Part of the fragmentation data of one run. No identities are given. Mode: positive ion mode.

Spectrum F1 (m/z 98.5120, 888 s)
productMz: [86.0054, 87.0039, 88.0040, 90.9482, 96.0103, 97.0097]
h: [14, 100, 17, 7, 93, 45]

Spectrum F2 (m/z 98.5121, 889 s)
productMz: [77.9986, 86.0064, 87.0041, 88.0034, 90.9477, 96.0093, 97.0096]
h: [10, 8, 76, 6, 4, 100, 24]

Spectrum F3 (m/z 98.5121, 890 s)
productMz: [77.9992, 86.0056, 87.0041, 95.0121, 96.0092]
h: [5, 9, 83, 9, 100]

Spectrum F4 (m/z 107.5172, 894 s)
productMz: [86.0092, 87.0056, 88.9559, 90.9467, 95.0117, 96.0104, 97.9523, 98.0154, 100.1200, 103.0166]
h: [77, 86, 43, 40, 100, 40, 49, 31, 41, 47]

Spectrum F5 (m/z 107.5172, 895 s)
productMz: [86.0076, 95.0139]
h: [100, 42]

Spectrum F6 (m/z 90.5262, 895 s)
productMz: [77.9994, 87.0043]
h: [6, 100]

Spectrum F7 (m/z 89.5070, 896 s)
productMz: [86.0059, 87.0042]
h: [11, 100]

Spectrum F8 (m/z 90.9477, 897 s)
productMz: [87.0041, 88.0221, 90.9482]
h: [100, 6, 18]

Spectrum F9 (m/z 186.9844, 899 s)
productMz: [74.9392, 86.9408, 97.9690, 99.9679, 102.9589, 113.9643, 116.9715, 117.9800, 118.9849, 125.0660, 127.9774, 129.9694, 131.9749, 132.8377, 135.9461, 140.9939, 145.9310, 148.9637, 158.0123, 161.9683, 163.9423, 181.9521]
h: [23, 13, 38, 15, 18, 21, 43, 100, 21, 14, 23, 13, 29, 13, 14, 17, 17, 26, 13, 28, 25, 35]

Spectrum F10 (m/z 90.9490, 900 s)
productMz: [77.9993, 81.9390, 87.0042, 88.0047, 90.9464]
h: [18, 10, 100, 8, 20]

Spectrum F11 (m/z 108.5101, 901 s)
productMz: [77.9992, 86.0072, 87.0046, 95.0110, 96.0098, 97.0102, 99.9480]
h: [9, 12, 100, 6, 47, 5, 8]

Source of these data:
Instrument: maXis
Run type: blank
Title: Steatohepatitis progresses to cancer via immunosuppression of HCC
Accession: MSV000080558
